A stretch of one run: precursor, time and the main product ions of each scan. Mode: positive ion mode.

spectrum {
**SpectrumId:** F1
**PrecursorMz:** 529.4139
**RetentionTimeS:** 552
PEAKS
> 529.4071 <100>
> 527.4098 <3>
> 443.3056 <3>
> 294.0943 <3>
> 507.7484 <3>
> 526.2584 <3>
> 503.7426 <3>
> 380.0695 <3>
> 495.3044 <3>
> 449.4742 <3>
> 526.5074 <3>
> 264.2529 <3>
> 449.8161 <3>
> 394.8064 <3>
> 527.8052 <2>
> 431.3400 <2>
> 526.3111 <2>
> 527.2384 <2>
> 308.1566 <2>
> 459.2911 <2>
> 527.5172 <2>
> 275.2023 <2>
> 455.2565 <2>
> 373.7136 <2>
> 381.9770 <2>
> 471.2856 <2>
> 495.3398 <2>
> 135.0886 <2>
}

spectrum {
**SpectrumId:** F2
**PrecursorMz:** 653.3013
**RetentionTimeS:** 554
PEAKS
> 653.2930 <100>
> 565.2426 <35>
> 629.5052 <9>
> 605.2209 <9>
> 650.4678 <9>
> 636.4252 <9>
> 580.2536 <8>
> 521.2489 <8>
> 567.2610 <8>
> 566.2527 <8>
> 482.2587 <7>
> 515.8848 <7>
> 487.2014 <7>
> 650.4036 <7>
> 651.5413 <7>
> 194.0411 <7>
> 337.2557 <7>
> 625.8304 <7>
> 504.2544 <6>
> 226.9510 <6>
> 230.2039 <6>
> 439.3005 <6>
> 494.3042 <6>
> 548.2614 <6>
> 185.0704 <6>
> 121.0659 <6>
> 476.2895 <6>
> 589.3248 <6>
}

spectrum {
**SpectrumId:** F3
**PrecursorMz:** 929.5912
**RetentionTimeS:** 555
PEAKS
> 587.4645 <100>
> 313.2739 <58>
> 927.5607 <37>
> 605.4771 <31>
> 275.2005 <24>
> 606.4822 <24>
> 349.2399 <22>
> 149.0971 <17>
> 276.2063 <16>
> 659.3732 <13>
> 147.0906 <12>
> 209.1482 <12>
> 350.2379 <12>
> 588.4734 <12>
> 153.0949 <11>
> 343.1143 <11>
> 661.3654 <10>
> 855.5303 <10>
> 255.2305 <9>
> 539.4370 <9>
> 653.2748 <9>
> 252.8767 <9>
> 150.0623 <9>
> 181.1562 <9>
> 293.2316 <9>
> 588.5767 <9>
> 194.9765 <8>
> 239.1828 <8>
}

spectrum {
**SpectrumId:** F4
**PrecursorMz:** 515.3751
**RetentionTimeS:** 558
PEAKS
> 515.3706 <100>
> 210.1161 <8>
> 383.0899 <8>
> 369.1526 <8>
> 407.2446 <8>
> 441.3587 <8>
> 137.1271 <7>
> 468.9894 <7>
> 369.6537 <7>
> 428.2409 <7>
> 482.4196 <7>
> 306.1577 <6>
> 351.1752 <6>
> 513.3790 <6>
> 453.7879 <6>
> 289.7923 <6>
> 376.8246 <6>
> 158.9599 <6>
> 253.0662 <6>
> 479.4037 <6>
> 512.4220 <6>
> 123.0756 <6>
> 226.9509 <6>
> 248.1105 <6>
> 513.3246 <5>
}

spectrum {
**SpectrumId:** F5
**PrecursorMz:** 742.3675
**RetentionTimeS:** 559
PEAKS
> 724.3494 <100>
> 725.3539 <49>
> 742.3598 <35>
> 634.3186 <23>
> 726.3550 <18>
> 635.3159 <10>
> 501.2273 <7>
> 651.3177 <6>
> 727.3549 <5>
> 502.2278 <4>
> 650.3057 <4>
}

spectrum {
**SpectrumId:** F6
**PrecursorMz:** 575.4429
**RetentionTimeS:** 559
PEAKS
> 575.4370 <100>
> 462.3555 <22>
> 463.3570 <14>
> 573.4562 <10>
> 573.3871 <10>
> 294.9380 <7>
> 486.7005 <7>
> 351.1868 <7>
> 464.3731 <6>
> 557.4083 <6>
> 404.3104 <6>
> 266.0224 <6>
> 537.3356 <6>
> 453.3307 <6>
> 354.6565 <6>
> 449.2296 <6>
> 520.5602 <6>
> 497.3058 <6>
> 540.4913 <6>
> 439.2461 <6>
> 495.2602 <6>
> 533.2697 <6>
> 275.1462 <5>
> 471.3938 <5>
> 489.2328 <5>
> 323.3378 <5>
> 326.1964 <5>
> 573.4416 <5>
}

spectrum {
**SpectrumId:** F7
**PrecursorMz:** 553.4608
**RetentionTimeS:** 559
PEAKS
> 324.2889 <100>
> 553.4568 <67>
> 535.4424 <25>
> 551.3575 <23>
> 437.3750 <22>
> 325.2872 <19>
> 422.3619 <17>
> 391.3678 <15>
> 132.0989 <12>
> 404.3518 <11>
> 507.4564 <11>
> 438.3748 <11>
> 455.3736 <9>
> 515.3016 <9>
> 551.4782 <9>
> 481.2931 <9>
> 155.0969 <8>
> 136.9240 <8>
> 145.0267 <8>
> 220.9321 <8>
> 111.0761 <7>
> 423.3558 <7>
> 304.1138 <7>
> 551.8635 <7>
> 366.3250 <7>
> 179.1749 <7>
> 249.2438 <7>
> 265.2594 <7>
}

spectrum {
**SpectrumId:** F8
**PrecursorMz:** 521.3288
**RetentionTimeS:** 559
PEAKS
> 521.3248 <100>
> 142.9376 <32>
> 277.2168 <10>
> 122.0599 <9>
> 198.0734 <9>
> 146.0640 <9>
> 448.1209 <8>
> 510.3799 <8>
> 518.3240 <8>
> 143.9383 <7>
> 184.1104 <7>
> 451.1933 <7>
> 184.8971 <6>
> 293.2042 <6>
> 406.0130 <6>
> 135.1210 <6>
> 185.1354 <6>
> 270.3049 <6>
> 518.5007 <6>
> 519.2216 <6>
> 225.0184 <6>
> 320.8625 <6>
> 477.1236 <6>
> 139.0333 <6>
> 231.1803 <6>
> 305.3263 <6>
> 518.3897 <5>
}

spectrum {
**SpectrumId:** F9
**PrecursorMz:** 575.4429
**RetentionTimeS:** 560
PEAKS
> 575.4392 <100>
> 462.3521 <11>
> 573.4085 <10>
> 573.3528 <7>
> 572.4443 <5>
> 226.9553 <4>
> 572.3909 <4>
> 573.8583 <4>
> 232.1042 <4>
> 288.9215 <4>
> 572.5158 <4>
> 571.7084 <4>
> 485.4062 <4>
> 494.8574 <4>
> 313.2823 <4>
> 219.0724 <3>
> 293.2067 <3>
> 394.2452 <3>
> 503.4777 <3>
> 572.3111 <3>
> 158.9677 <3>
> 296.0157 <3>
> 573.2084 <3>
> 263.2349 <3>
> 319.2426 <3>
> 520.7512 <3>
> 402.2442 <3>
> 573.7851 <3>
}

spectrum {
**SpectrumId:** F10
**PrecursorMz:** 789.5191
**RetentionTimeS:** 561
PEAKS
> 789.5098 <100>
> 787.4963 <55>
> 495.2940 <17>
> 226.9543 <13>
> 520.3000 <12>
> 535.2779 <12>
> 519.2867 <9>
> 311.2619 <9>
> 650.8912 <9>
> 361.0872 <8>
> 514.7643 <8>
> 200.9606 <8>
> 509.2672 <8>
> 639.8439 <8>
> 317.2117 <8>
> 536.2015 <8>
> 785.4704 <8>
> 498.9088 <8>
> 209.1021 <8>
> 510.2946 <8>
> 242.0694 <7>
> 521.3170 <7>
> 539.2289 <7>
> 564.3420 <7>
> 519.3849 <7>
> 552.3032 <7>
> 659.2809 <7>
> 656.2744 <7>
}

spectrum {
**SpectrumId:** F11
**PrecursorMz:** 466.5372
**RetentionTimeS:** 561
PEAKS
> 466.5341 <100>
> 464.4217 <20>
> 463.2787 <15>
> 306.9003 <11>
> 423.3752 <11>
> 144.0912 <10>
> 242.2893 <9>
> 456.3785 <8>
> 336.6638 <8>
> 429.8204 <8>
> 427.2742 <8>
> 464.3085 <8>
> 414.7945 <8>
> 305.1729 <7>
> 397.3336 <7>
> 226.9542 <7>
> 265.9543 <7>
> 395.8117 <7>
> 379.2708 <7>
> 286.1485 <7>
> 463.7808 <7>
> 291.1359 <7>
> 351.8810 <7>
> 386.2451 <6>
> 385.2354 <5>
}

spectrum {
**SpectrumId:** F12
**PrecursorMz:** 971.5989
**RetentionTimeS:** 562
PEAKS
> 971.5955 <100>
> 883.4988 <17>
> 363.0855 <14>
> 226.9513 <10>
> 347.0961 <10>
> 884.4962 <9>
> 731.3865 <9>
> 659.3628 <9>
> 787.4476 <8>
> 732.3940 <8>
> 874.5009 <8>
> 969.5617 <8>
> 874.4564 <7>
> 362.9362 <7>
> 716.3486 <7>
> 843.5008 <7>
> 967.6753 <6>
> 954.6270 <6>
> 968.5646 <6>
> 121.0681 <6>
> 841.4876 <6>
> 886.5334 <6>
> 805.5154 <6>
> 905.4397 <6>
> 235.1432 <6>
> 373.2138 <6>
> 648.3143 <5>
> 364.0900 <5>
}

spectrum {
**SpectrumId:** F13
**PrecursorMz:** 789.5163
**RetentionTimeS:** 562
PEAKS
> 789.5135 <100>
> 787.4980 <53>
> 519.2892 <24>
> 509.2778 <20>
> 495.2884 <20>
> 240.0269 <14>
> 521.3216 <13>
> 291.1902 <11>
> 167.1505 <11>
> 311.2592 <9>
> 389.1129 <9>
> 713.5622 <9>
> 352.2096 <9>
> 535.2902 <9>
> 787.5811 <9>
> 657.2862 <9>
> 261.2206 <9>
> 285.2402 <9>
> 328.2414 <9>
> 350.2365 <9>
> 377.1961 <9>
> 125.0999 <9>
> 360.3161 <9>
> 198.2472 <8>
> 261.1723 <8>
> 347.2223 <8>
> 654.8119 <8>
> 158.9711 <8>
}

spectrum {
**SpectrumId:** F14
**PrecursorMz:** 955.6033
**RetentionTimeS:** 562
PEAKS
> 955.5922 <100>
> 660.3508 <18>
> 953.5630 <15>
> 521.3054 <11>
> 585.3657 <10>
> 564.7344 <10>
> 763.3832 <10>
> 431.9067 <9>
> 342.1085 <9>
> 666.9376 <9>
> 388.1320 <8>
> 493.3930 <8>
> 221.1363 <8>
> 381.2812 <8>
> 611.3124 <8>
> 942.5962 <8>
> 158.9651 <8>
> 589.4658 <8>
> 893.4721 <8>
> 908.1846 <8>
> 950.9185 <8>
> 480.5468 <8>
> 296.1595 <8>
> 659.3594 <8>
> 892.9843 <7>
> 893.8528 <7>
> 227.1281 <7>
> 277.1539 <7>
}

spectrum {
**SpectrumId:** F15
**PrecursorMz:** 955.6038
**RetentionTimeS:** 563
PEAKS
> 955.5965 <100>
> 659.3620 <20>
> 953.5870 <11>
> 699.3489 <10>
> 348.9046 <10>
> 931.8672 <9>
> 521.3299 <9>
> 313.2706 <9>
> 365.1074 <9>
> 621.2933 <9>
> 866.5980 <9>
> 474.2592 <9>
> 497.3062 <9>
> 793.5670 <8>
> 951.5729 <8>
> 453.1660 <8>
> 700.3441 <8>
> 708.9609 <8>
> 654.0436 <8>
> 695.2543 <7>
> 242.9343 <7>
> 362.9316 <7>
> 597.4225 <7>
> 663.4374 <7>
> 783.2303 <7>
> 911.4413 <7>
> 911.7697 <7>
> 289.1326 <7>
}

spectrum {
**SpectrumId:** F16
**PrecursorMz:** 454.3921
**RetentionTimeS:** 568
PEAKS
> 324.2892 <100>
> 454.3870 <91>
> 342.2990 <45>
> 343.3098 <12>
> 325.2882 <11>
> 436.3773 <9>
> 342.3378 <8>
> 326.2970 <7>
> 90.8986 <6>
> 307.2559 <6>
> 121.1031 <6>
> 452.7461 <6>
> 97.1016 <6>
> 173.0948 <6>
> 249.9166 <6>
> 344.3172 <6>
> 231.2105 <5>
> 362.1884 <5>
> 354.3079 <5>
> 411.2673 <5>
> 172.9770 <5>
> 411.3520 <5>
> 239.1550 <5>
> 288.9157 <5>
> 327.2864 <5>
> 165.0906 <5>
> 222.2207 <5>
> 236.1972 <5>
}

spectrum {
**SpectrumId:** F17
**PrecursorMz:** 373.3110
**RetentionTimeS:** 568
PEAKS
> 373.3069 <100>
> 371.2213 <9>
> 331.9258 <9>
> 329.7357 <8>
> 297.2050 <8>
> 332.7313 <8>
> 240.8971 <7>
> 340.1785 <7>
> 113.0883 <7>
> 153.0539 <6>
> 323.7244 <6>
> 258.0776 <6>
> 327.2432 <6>
> 335.2556 <6>
> 305.1767 <6>
> 371.1658 <6>
}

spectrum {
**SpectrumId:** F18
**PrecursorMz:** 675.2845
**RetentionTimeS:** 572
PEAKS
> 535.2679 <100>
> 675.2822 <44>
> 536.2661 <25>
> 125.9387 <23>
> 529.2551 <22>
> 585.2496 <21>
> 498.2083 <16>
> 602.2518 <15>
> 642.9268 <15>
> 586.2498 <14>
> 507.2841 <14>
> 520.2286 <14>
> 557.2603 <14>
> 631.2877 <13>
> 429.2220 <13>
> 504.2430 <13>
> 474.2099 <12>
> 498.4084 <11>
> 537.2729 <11>
> 587.2138 <11>
> 226.9613 <10>
> 477.2690 <9>
> 643.4210 <9>
> 415.9502 <9>
> 442.2082 <8>
> 360.3385 <8>
> 387.3675 <8>
> 239.0472 <8>
}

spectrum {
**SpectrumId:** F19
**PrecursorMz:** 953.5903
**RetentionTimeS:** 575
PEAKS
> 953.5795 <100>
> 698.3605 <15>
> 226.9529 <14>
> 823.5463 <13>
> 361.0224 <11>
> 525.2565 <11>
> 697.3304 <11>
> 862.4647 <11>
> 183.1178 <10>
> 465.2343 <10>
> 233.8446 <9>
> 595.8801 <9>
> 611.4887 <9>
> 699.3580 <8>
> 791.5229 <8>
> 822.5291 <8>
> 487.2534 <8>
> 662.3497 <8>
> 313.2607 <8>
> 463.1889 <8>
> 641.2937 <8>
> 881.4825 <8>
> 910.5842 <8>
> 949.1015 <8>
> 951.5087 <8>
> 461.1096 <8>
> 680.2375 <8>
> 746.5341 <8>
}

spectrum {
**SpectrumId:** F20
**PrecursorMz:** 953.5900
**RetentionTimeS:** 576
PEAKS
> 953.5799 <100>
> 659.3592 <21>
> 951.6486 <17>
> 660.3563 <12>
> 950.4886 <12>
> 822.5464 <9>
> 446.6517 <9>
> 377.1883 <8>
> 697.3452 <8>
> 219.1754 <8>
> 486.8980 <8>
> 935.1072 <8>
> 859.5104 <8>
> 362.9122 <8>
> 617.2363 <8>
> 229.1421 <7>
> 132.9871 <7>
> 240.2365 <7>
> 582.3242 <7>
> 684.2200 <7>
> 275.1990 <7>
> 314.2798 <7>
> 453.1739 <7>
> 609.3552 <7>
> 448.1672 <7>
> 578.2845 <7>
> 250.9465 <7>
> 366.8927 <7>
}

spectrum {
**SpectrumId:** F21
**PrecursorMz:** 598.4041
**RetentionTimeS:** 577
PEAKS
> 598.3990 <100>
> 596.4221 <18>
> 595.3779 <17>
> 596.3892 <13>
> 587.4132 <8>
> 596.5012 <6>
> 484.4413 <5>
> 567.3427 <5>
> 109.1026 <5>
> 173.0710 <5>
> 582.4755 <5>
> 188.1014 <5>
> 199.1221 <5>
> 531.2854 <5>
> 358.2709 <5>
> 592.4066 <5>
> 209.0097 <4>
> 282.3129 <4>
> 243.1572 <4>
> 400.3698 <4>
> 531.3771 <4>
> 585.4323 <4>
> 322.2397 <4>
> 387.6650 <4>
> 233.0903 <4>
> 567.4233 <4>
> 190.1761 <4>
> 283.9640 <4>
}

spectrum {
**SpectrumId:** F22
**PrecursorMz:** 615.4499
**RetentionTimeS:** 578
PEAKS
> 615.4429 <100>
> 613.3372 <17>
> 391.3297 <5>
> 613.4324 <5>
> 522.5140 <5>
> 612.4072 <4>
> 594.4092 <4>
> 612.4419 <4>
> 133.0834 <3>
> 577.8915 <3>
> 609.3221 <3>
> 611.9217 <3>
> 316.2124 <3>
> 364.3008 <3>
> 295.1359 <3>
> 324.2148 <3>
> 580.1232 <3>
> 195.0290 <3>
> 569.1834 <3>
> 105.9942 <3>
> 197.0968 <3>
> 410.0044 <3>
> 611.3640 <3>
> 612.3629 <3>
> 342.2184 <3>
> 591.3993 <3>
> 175.0008 <3>
> 271.2412 <3>
}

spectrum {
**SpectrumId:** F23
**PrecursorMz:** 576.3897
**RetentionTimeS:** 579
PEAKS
> 576.3843 <100>
> 574.4302 <16>
> 573.4398 <11>
> 447.7496 <10>
> 254.1343 <8>
> 561.4512 <8>
> 573.3889 <8>
> 288.9289 <8>
> 113.1368 <8>
> 420.2391 <8>
> 559.4346 <8>
> 573.9056 <8>
> 372.1566 <7>
> 439.2581 <7>
> 441.1162 <7>
> 573.9797 <6>
> 427.3311 <6>
> 497.2724 <6>
> 509.8847 <6>
> 573.8605 <6>
> 203.1074 <6>
> 476.3972 <6>
> 499.7609 <6>
> 521.6682 <6>
> 224.2336 <6>
> 392.2318 <6>
> 475.1991 <6>
> 565.4527 <6>
}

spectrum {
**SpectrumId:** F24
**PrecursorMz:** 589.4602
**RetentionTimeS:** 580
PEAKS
> 589.4570 <100>
> 476.3695 <44>
> 477.3754 <15>
> 458.3606 <11>
> 313.2787 <10>
> 332.8583 <9>
> 587.4235 <9>
> 475.3904 <9>
> 586.4830 <8>
> 232.0313 <8>
> 245.1445 <8>
> 504.3412 <8>
> 554.3628 <8>
> 155.1812 <7>
> 551.3912 <7>
> 553.8943 <7>
> 401.2148 <7>
> 455.3414 <7>
> 457.3524 <7>
> 332.2123 <7>
> 363.2497 <7>
> 314.2762 <6>
> 453.3772 <6>
> 478.3760 <6>
> 556.3523 <6>
> 457.3056 <6>
> 259.2010 <6>
> 214.1600 <6>
}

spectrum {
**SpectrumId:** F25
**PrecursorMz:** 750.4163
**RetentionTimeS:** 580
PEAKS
> 709.3840 <100>
> 711.3801 <46>
> 710.3839 <43>
> 695.3574 <16>
> 747.5331 <16>
> 712.3908 <16>
> 507.4016 <15>
> 713.3920 <14>
> 748.4960 <13>
> 482.3720 <10>
> 226.9541 <9>
> 746.8380 <9>
> 195.0069 <9>
> 149.1299 <8>
> 389.8668 <8>
> 611.4262 <8>
> 292.9622 <8>
> 297.1603 <8>
> 307.1198 <8>
> 200.8674 <8>
> 523.4020 <8>
> 582.3981 <7>
> 312.9862 <7>
> 571.4654 <7>
> 167.1401 <7>
> 677.3290 <7>
> 747.6052 <7>
> 239.2288 <7>
}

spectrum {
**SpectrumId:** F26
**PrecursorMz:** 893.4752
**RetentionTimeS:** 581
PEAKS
> 893.4695 <100>
> 875.4527 <25>
> 583.2509 <22>
> 847.4234 <18>
> 270.9865 <14>
> 876.4595 <13>
> 807.3953 <10>
> 655.2692 <9>
> 848.4254 <8>
> 584.2543 <8>
> 766.3812 <8>
> 765.3801 <7>
> 656.2744 <6>
> 286.9782 <5>
> 808.3971 <5>
> 711.3491 <5>
> 795.3929 <5>
> 459.0531 <4>
> 725.3419 <4>
> 849.4314 <4>
> 387.0355 <4>
> 877.4635 <4>
> 755.3530 <4>
> 769.3711 <4>
> 810.3911 <3>
> 798.3860 <3>
> 571.1720 <3>
> 835.4125 <3>
}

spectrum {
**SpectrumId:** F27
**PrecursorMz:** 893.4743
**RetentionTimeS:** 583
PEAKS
> 893.4681 <100>
> 583.2495 <23>
> 875.4548 <18>
> 270.9850 <17>
> 876.4603 <12>
> 847.4249 <12>
> 848.4286 <10>
> 655.2718 <8>
> 808.3989 <7>
> 807.3909 <7>
> 584.2591 <6>
> 766.3828 <6>
> 765.3817 <5>
> 809.3983 <5>
> 796.3907 <5>
> 459.0524 <5>
> 457.1095 <5>
> 767.3636 <4>
> 669.2841 <4>
> 637.2184 <4>
> 628.4597 <4>
> 226.9500 <4>
> 627.4455 <4>
> 835.4191 <3>
> 878.4396 <3>
> 585.2461 <3>
> 891.4534 <3>
> 471.1248 <3>
}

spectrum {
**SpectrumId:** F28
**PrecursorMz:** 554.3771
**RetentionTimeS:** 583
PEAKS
> 554.3707 <100>
> 551.3625 <30>
> 551.4003 <11>
> 552.4705 <9>
> 209.1106 <9>
> 495.8448 <9>
> 214.0435 <8>
> 232.1224 <8>
> 314.7421 <8>
> 543.8729 <8>
> 519.7929 <7>
> 519.3710 <7>
> 524.3176 <7>
> 551.8912 <7>
> 302.9313 <7>
> 551.8305 <7>
> 313.1235 <7>
> 422.3392 <7>
> 551.4518 <7>
> 173.1523 <6>
> 346.8438 <6>
> 509.3820 <6>
> 393.2063 <6>
> 542.4083 <6>
> 518.8314 <6>
> 361.9156 <6>
> 406.2976 <6>
> 471.2337 <6>
}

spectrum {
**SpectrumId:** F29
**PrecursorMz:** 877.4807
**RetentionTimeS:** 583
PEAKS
> 877.4697 <100>
> 583.2465 <34>
> 584.2358 <19>
> 621.2222 <17>
> 839.4813 <17>
> 875.4507 <15>
> 584.2695 <14>
> 353.2709 <13>
> 579.2372 <12>
> 623.2336 <12>
> 158.9600 <10>
> 562.2805 <10>
> 270.9825 <10>
> 521.3686 <10>
> 622.2525 <10>
> 875.5108 <10>
> 582.5806 <10>
> 603.3271 <10>
> 758.4745 <10>
> 169.0469 <9>
> 190.9235 <9>
> 265.2470 <9>
> 329.0313 <9>
> 385.2552 <9>
> 341.3136 <9>
> 513.3290 <9>
> 537.5061 <9>
> 629.4822 <9>
}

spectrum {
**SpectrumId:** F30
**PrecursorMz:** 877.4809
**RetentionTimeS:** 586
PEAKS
> 877.4738 <100>
> 583.2527 <35>
> 584.2559 <21>
> 613.4755 <21>
> 839.4819 <20>
> 621.2310 <15>
> 299.0742 <12>
> 840.4925 <11>
> 296.3305 <11>
> 270.9839 <11>
> 620.2211 <10>
> 309.2930 <10>
> 830.4398 <10>
> 507.0129 <10>
> 559.2043 <10>
> 337.1786 <9>
> 820.3819 <9>
> 375.0343 <9>
> 619.2252 <9>
> 874.6906 <9>
> 226.9480 <9>
> 295.3481 <9>
> 453.1524 <9>
> 483.2508 <9>
> 689.3676 <9>
> 873.6514 <9>
> 207.1179 <9>
> 534.9941 <9>
}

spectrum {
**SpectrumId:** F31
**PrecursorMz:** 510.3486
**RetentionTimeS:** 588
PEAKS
> 510.3431 <100>
> 508.5779 <65>
> 507.8016 <17>
> 507.3241 <16>
> 507.4428 <14>
> 276.1606 <11>
> 508.4472 <11>
> 313.3032 <10>
> 329.1866 <10>
> 508.2914 <9>
> 186.1142 <9>
> 476.3021 <9>
> 507.4984 <9>
> 380.2829 <9>
> 499.3748 <9>
> 157.0312 <9>
> 254.1313 <9>
> 508.3382 <9>
> 373.2251 <8>
> 384.2012 <8>
> 508.7534 <8>
> 221.0296 <8>
> 466.8372 <8>
> 508.8297 <8>
> 208.2309 <8>
> 455.3181 <8>
> 345.8956 <8>
> 177.1164 <8>
}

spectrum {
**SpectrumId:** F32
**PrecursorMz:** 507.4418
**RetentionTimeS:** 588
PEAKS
> 507.4378 <100>
> 373.2071 <26>
> 505.3293 <25>
> 505.3745 <24>
> 205.1036 <21>
> 150.8556 <20>
> 220.9349 <19>
> 313.2680 <19>
> 459.2185 <19>
> 474.2325 <19>
> 214.0668 <16>
> 226.9570 <16>
> 423.3132 <16>
> 274.2951 <16>
> 126.0276 <15>
> 256.3029 <15>
> 141.1297 <15>
> 254.1504 <15>
> 283.1029 <15>
> 288.9089 <14>
> 437.2362 <14>
> 185.8889 <14>
> 244.1390 <14>
> 355.7854 <14>
> 427.2410 <14>
> 446.2394 <14>
> 464.0334 <14>
> 499.3500 <14>
}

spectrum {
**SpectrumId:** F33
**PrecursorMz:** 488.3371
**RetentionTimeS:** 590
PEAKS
> 488.3328 <100>
> 433.4431 <8>
> 351.2236 <7>
> 477.3409 <6>
> 485.3396 <5>
> 209.0614 <5>
> 351.1934 <5>
> 477.8363 <5>
> 486.3596 <5>
> 485.2860 <5>
> 423.2567 <4>
> 226.9468 <4>
> 434.4407 <4>
> 211.2021 <4>
> 407.4172 <4>
> 435.3126 <3>
> 351.6933 <3>
> 453.2665 <3>
> 431.3891 <3>
> 445.2305 <3>
> 478.3599 <3>
> 436.2390 <3>
> 443.3451 <3>
> 90.9858 <3>
> 177.1147 <3>
> 387.3593 <3>
> 384.0370 <3>
> 421.2392 <3>
}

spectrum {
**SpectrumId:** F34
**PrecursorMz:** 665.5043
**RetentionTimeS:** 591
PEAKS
> 566.2808 <100>
> 550.2824 <98>
> 599.4222 <68>
> 549.2896 <65>
> 552.2775 <59>
> 575.2625 <57>
> 465.2270 <56>
> 622.4776 <54>
> 663.4692 <54>
> 551.2694 <53>
> 521.2849 <37>
> 593.2682 <37>
> 567.2901 <37>
> 662.3983 <37>
> 502.2243 <34>
> 576.2775 <34>
> 396.2546 <33>
> 423.2412 <33>
> 538.2509 <33>
> 596.2977 <33>
> 650.3010 <32>
> 428.2655 <32>
> 595.3674 <31>
> 466.2364 <31>
> 439.3289 <30>
> 226.9568 <30>
> 577.2897 <30>
> 299.8421 <29>
}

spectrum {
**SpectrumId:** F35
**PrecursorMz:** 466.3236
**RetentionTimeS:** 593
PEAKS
> 466.3174 <100>
> 338.3064 <24>
> 463.2879 <21>
> 356.1642 <15>
> 464.2988 <13>
> 464.2515 <12>
> 157.1009 <12>
> 226.9447 <10>
> 381.2921 <10>
> 90.9782 <10>
> 378.2630 <9>
> 329.6919 <9>
> 412.7047 <9>
> 339.3122 <8>
> 354.1800 <8>
> 356.3107 <8>
> 236.0286 <8>
> 332.8070 <8>
> 463.7631 <8>
> 380.3018 <8>
> 423.3372 <8>
> 447.3553 <8>
> 463.0986 <8>
> 184.8968 <8>
> 452.4278 <8>
> 357.3166 <8>
> 401.8124 <8>
> 379.2817 <7>
}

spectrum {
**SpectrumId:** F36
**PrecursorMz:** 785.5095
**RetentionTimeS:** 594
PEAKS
> 785.4980 <100>
> 413.2478 <12>
> 226.9511 <11>
> 413.2953 <8>
> 507.4158 <8>
> 603.8593 <7>
> 412.9635 <7>
> 219.1341 <7>
> 293.2125 <7>
> 285.2262 <6>
> 227.9488 <6>
> 201.0787 <6>
> 337.1307 <6>
> 388.8688 <6>
> 201.0448 <6>
> 390.0432 <6>
> 596.8517 <6>
> 174.1277 <6>
> 208.1502 <6>
> 248.1134 <6>
> 308.8868 <6>
> 592.2900 <6>
> 721.4026 <6>
> 158.9799 <6>
> 193.1905 <6>
> 275.1986 <6>
> 291.1829 <6>
> 306.8892 <6>
}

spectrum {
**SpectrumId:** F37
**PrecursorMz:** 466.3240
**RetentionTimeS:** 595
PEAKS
> 466.3192 <100>
> 455.3257 <4>
> 463.2836 <3>
> 356.3149 <2>
> 464.2951 <2>
> 232.1273 <2>
> 463.7690 <2>
> 166.0868 <2>
> 411.7275 <2>
> 458.7752 <1>
> 463.1765 <1>
> 456.3302 <1>
> 338.3032 <1>
> 277.1571 <1>
> 434.2383 <1>
> 419.2243 <1>
> 445.3109 <1>
> 420.2682 <1>
> 195.1043 <1>
> 330.1877 <1>
> 188.1024 <1>
> 226.9514 <1>
> 433.7698 <1>
}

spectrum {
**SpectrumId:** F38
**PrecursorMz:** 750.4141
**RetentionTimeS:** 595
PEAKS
> 709.3798 <100>
> 711.3778 <46>
> 710.3810 <21>
> 712.3795 <21>
> 693.3392 <17>
> 282.2789 <14>
> 695.3542 <12>
> 572.5172 <10>
> 573.5250 <9>
> 300.2885 <9>
> 713.3798 <9>
> 748.5462 <9>
> 226.9512 <8>
> 748.3412 <7>
> 746.8628 <7>
> 750.4053 <7>
> 385.2241 <6>
> 554.5020 <6>
> 345.2556 <6>
> 209.1279 <6>
> 449.1494 <6>
> 583.3208 <6>
> 710.5613 <6>
> 730.5682 <5>
> 746.5565 <5>
> 125.1332 <5>
> 283.2570 <5>
> 713.9394 <5>
}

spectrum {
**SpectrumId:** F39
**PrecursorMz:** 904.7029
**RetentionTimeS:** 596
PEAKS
> 133.0858 <100>
> 769.3093 <58>
> 568.4246 <50>
> 288.9191 <47>
> 625.3522 <47>
> 123.1177 <46>
> 226.9523 <46>
> 769.3498 <45>
> 228.1039 <44>
> 111.1180 <42>
> 569.3360 <42>
> 303.0665 <41>
> 128.1434 <41>
> 371.0291 <41>
> 525.3253 <41>
> 739.5634 <41>
> 609.2667 <40>
> 702.8578 <40>
> 768.3240 <40>
> 803.3135 <40>
> 294.9379 <39>
> 356.9727 <39>
> 837.5731 <39>
> 135.1024 <38>
> 227.9476 <38>
> 427.1918 <38>
> 700.1483 <38>
> 902.4774 <38>
}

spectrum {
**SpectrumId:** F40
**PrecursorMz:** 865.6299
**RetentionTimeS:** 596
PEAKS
> 865.6215 <100>
> 226.9500 <7>
> 837.4786 <4>
> 837.4689 <4>
> 627.4649 <3>
> 387.0347 <3>
> 861.6779 <3>
> 599.4470 <3>
> 286.9720 <2>
> 583.2523 <2>
> 683.3094 <2>
> 373.2352 <2>
> 715.3719 <2>
> 862.6658 <2>
> 309.1461 <2>
> 455.2862 <2>
> 293.1155 <2>
> 838.4724 <2>
> 300.9531 <2>
> 853.4567 <2>
> 249.0018 <2>
> 613.2343 <2>
> 784.6167 <2>
> 339.2540 <2>
> 583.3976 <2>
> 656.2944 <2>
> 186.0164 <2>
> 725.3005 <2>
}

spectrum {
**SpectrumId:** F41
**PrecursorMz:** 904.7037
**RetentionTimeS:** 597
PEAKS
> 226.9481 <100>
> 904.6939 <94>
> 770.8537 <59>
> 135.0978 <48>
> 347.1145 <47>
> 367.0833 <47>
> 569.3264 <46>
> 617.4438 <46>
> 323.0479 <45>
> 847.4050 <45>
> 133.0835 <44>
> 148.9209 <44>
> 461.3022 <44>
> 491.2024 <44>
> 767.3140 <44>
> 158.9638 <43>
> 187.9733 <43>
> 164.9269 <42>
> 294.9481 <42>
> 631.0187 <42>
> 334.2141 <41>
> 527.1835 <41>
> 760.1583 <41>
> 833.6952 <41>
> 387.1953 <40>
> 480.5640 <40>
> 495.3309 <40>
> 538.2585 <40>
}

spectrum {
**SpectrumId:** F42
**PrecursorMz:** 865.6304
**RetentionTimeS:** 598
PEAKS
> 865.6208 <100>
> 226.9519 <2>
> 270.9821 <2>
> 725.3529 <1>
> 847.3950 <1>
> 861.6767 <1>
> 667.3998 <1>
> 755.3620 <1>
> 313.2724 <1>
> 863.5151 <1>
> 862.5366 <1>
> 863.4043 <1>
> 158.9625 <1>
> 583.2540 <1>
> 862.6821 <1>
> 807.5100 <1>
> 611.4620 <1>
> 852.4556 <1>
> 837.4752 <1>
> 473.0673 <1>
> 764.2706 <1>
> 851.4498 <1>
> 863.6755 <1>
> 561.2726 <1>
> 702.8510 <1>
> 374.9958 <1>
> 553.3089 <1>
> 513.3876 <1>
}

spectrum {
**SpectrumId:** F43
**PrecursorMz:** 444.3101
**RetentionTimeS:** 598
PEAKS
> 444.3054 <100>
> 441.7548 <8>
> 441.2944 <7>
> 411.7557 <5>
> 441.2504 <5>
> 442.3036 <5>
> 121.1009 <5>
> 279.1951 <4>
> 307.1721 <4>
> 409.3603 <4>
> 232.1222 <4>
> 210.1104 <4>
> 279.1619 <4>
> 353.1736 <4>
> 124.0668 <4>
> 425.2276 <4>
> 435.3961 <4>
> 261.1368 <4>
> 412.7780 <4>
> 226.9493 <4>
> 442.2520 <4>
> 129.0665 <3>
> 392.3307 <3>
> 314.2868 <3>
> 400.2585 <3>
> 441.3884 <3>
> 296.8242 <3>
> 428.3439 <3>
}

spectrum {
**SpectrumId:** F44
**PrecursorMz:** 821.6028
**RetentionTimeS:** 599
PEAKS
> 821.5969 <100>
> 819.5680 <5>
> 818.6328 <2>
> 817.6392 <2>
> 498.9060 <2>
> 467.9001 <2>
> 696.4264 <2>
> 494.5695 <2>
> 447.3418 <2>
> 226.9530 <1>
> 811.5138 <1>
> 818.6194 <1>
> 126.9431 <1>
> 168.1477 <1>
> 611.4155 <1>
> 819.4475 <1>
> 310.9405 <1>
> 313.2716 <1>
> 818.5982 <1>
> 582.4608 <1>
> 618.7701 <1>
> 238.2172 <1>
> 522.6035 <1>
> 659.5516 <1>
> 682.5012 <1>
> 200.0108 <1>
> 282.9825 <1>
> 530.4973 <1>
}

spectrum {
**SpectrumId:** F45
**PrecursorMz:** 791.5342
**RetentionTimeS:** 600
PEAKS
> 791.5275 <100>
> 497.3077 <32>
> 535.2707 <20>
> 536.2855 <15>
> 226.9500 <13>
> 498.3104 <12>
> 535.2886 <12>
> 727.4625 <10>
> 135.1187 <10>
> 492.4694 <10>
> 411.8608 <10>
> 590.5195 <9>
> 123.1155 <9>
> 620.3554 <9>
> 414.0813 <9>
> 478.3112 <8>
> 317.2260 <8>
> 397.0202 <8>
> 403.3106 <8>
> 673.3002 <8>
> 325.1871 <8>
> 726.5180 <8>
> 373.1909 <8>
> 393.2499 <8>
> 528.3267 <8>
> 651.2414 <8>
> 771.0291 <8>
> 314.2772 <8>
}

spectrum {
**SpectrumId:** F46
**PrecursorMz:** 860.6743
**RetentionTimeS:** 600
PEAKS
> 226.9470 <100>
> 792.5197 <89>
> 177.1137 <61>
> 389.0932 <58>
> 438.2706 <58>
> 139.0779 <53>
> 366.1231 <53>
> 843.6295 <52>
> 257.2630 <51>
> 291.2072 <51>
> 523.3339 <50>
> 791.5167 <50>
> 225.0960 <49>
> 498.8766 <48>
> 777.2532 <48>
> 793.4924 <48>
> 296.1903 <47>
> 361.2459 <47>
> 159.1107 <46>
> 513.0316 <46>
> 858.5088 <46>
> 455.2693 <45>
> 478.3547 <45>
> 586.7966 <45>
> 299.0710 <43>
> 497.3175 <43>
> 647.3948 <43>
> 746.5892 <43>
}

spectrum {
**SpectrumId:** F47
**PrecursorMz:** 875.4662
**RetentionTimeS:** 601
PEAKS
> 875.4564 <100>
> 583.2495 <32>
> 551.2819 <21>
> 829.5038 <20>
> 808.5198 <18>
> 259.0734 <14>
> 329.0338 <14>
> 301.2107 <13>
> 299.0711 <12>
> 761.4890 <12>
> 585.2515 <11>
> 709.4365 <11>
> 569.3250 <11>
> 584.2590 <11>
> 807.5230 <11>
> 719.4642 <10>
> 199.0632 <10>
> 789.5045 <10>
> 238.2570 <9>
> 326.0775 <9>
> 583.3369 <9>
> 381.1837 <9>
> 461.3661 <9>
> 270.2949 <9>
> 388.9516 <9>
> 587.4761 <9>
> 830.5090 <9>
> 860.4613 <9>
}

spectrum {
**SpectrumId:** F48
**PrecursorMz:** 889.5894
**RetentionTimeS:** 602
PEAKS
> 821.5883 <100>
> 822.5969 <57>
> 823.5933 <25>
> 889.5765 <21>
> 768.3505 <13>
> 845.5806 <12>
> 563.4623 <12>
> 821.9332 <11>
> 887.4049 <11>
> 327.1602 <10>
> 216.9211 <10>
> 767.3625 <10>
> 812.4603 <10>
> 349.1382 <9>
> 509.5930 <9>
> 584.2389 <9>
> 251.0472 <9>
> 293.0677 <9>
> 688.5840 <9>
> 803.5839 <9>
> 875.5129 <9>
> 390.1378 <9>
> 580.4351 <9>
> 847.4105 <9>
> 414.1539 <8>
> 808.5167 <8>
> 197.0522 <8>
> 323.0156 <8>
}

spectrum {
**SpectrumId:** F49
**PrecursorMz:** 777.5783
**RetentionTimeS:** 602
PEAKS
> 777.5688 <100>
> 775.8709 <3>
> 774.8607 <2>
> 773.6235 <2>
> 226.9545 <2>
> 603.4693 <1>
> 546.6620 <1>
> 186.1194 <1>
> 774.5088 <1>
> 775.5048 <1>
> 400.9912 <1>
> 775.5877 <1>
> 774.6320 <1>
> 250.0201 <1>
> 775.5429 <1>
> 610.2145 <1>
> 535.3463 <1>
> 693.4387 <1>
> 540.4674 <1>
> 197.9667 <1>
> 215.1454 <1>
> 393.3047 <1>
> 429.3289 <1>
> 684.5577 <1>
> 606.8515 <1>
> 654.4188 <1>
> 273.1786 <1>
> 385.1689 <1>
}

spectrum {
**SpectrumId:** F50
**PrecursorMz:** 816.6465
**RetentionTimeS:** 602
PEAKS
> 816.6344 <100>
> 814.5595 <36>
> 226.9498 <30>
> 813.5616 <29>
> 202.9940 <25>
> 814.4957 <24>
> 214.1248 <23>
> 318.1193 <23>
> 360.6707 <22>
> 589.4810 <22>
> 424.2880 <21>
> 639.5308 <21>
> 786.0270 <21>
> 798.3226 <21>
> 226.1839 <21>
> 355.2710 <21>
> 815.0755 <20>
> 301.2222 <19>
> 346.1841 <19>
> 566.1912 <18>
> 813.4883 <18>
> 198.9733 <18>
> 344.1061 <18>
> 772.5098 <18>
> 201.1663 <18>
> 493.3436 <18>
> 133.0838 <17>
> 270.9790 <17>
}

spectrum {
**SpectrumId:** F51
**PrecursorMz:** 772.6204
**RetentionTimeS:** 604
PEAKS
> 226.9517 <100>
> 313.2691 <99>
> 314.2730 <70>
> 177.1090 <69>
> 769.5378 <56>
> 227.9596 <50>
> 656.1262 <47>
> 575.3830 <44>
> 401.9327 <43>
> 755.5806 <43>
> 132.0752 <42>
> 133.0869 <42>
> 369.1530 <42>
> 465.2175 <42>
> 589.5042 <41>
> 247.2149 <40>
> 256.0163 <40>
> 769.4966 <40>
> 430.9117 <39>
> 193.1216 <38>
> 280.2537 <38>
> 385.3709 <38>
> 459.2868 <38>
> 314.8481 <37>
> 397.2501 <37>
> 603.4788 <37>
> 657.2534 <37>
> 311.2985 <36>
}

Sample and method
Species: Cyanobacteria
Acquired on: maXis
Preparation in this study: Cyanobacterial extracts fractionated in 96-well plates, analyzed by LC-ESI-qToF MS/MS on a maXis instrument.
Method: LC-ESI-qToF MS/MS, maXis
Study: Cyanobacteria
MassIVE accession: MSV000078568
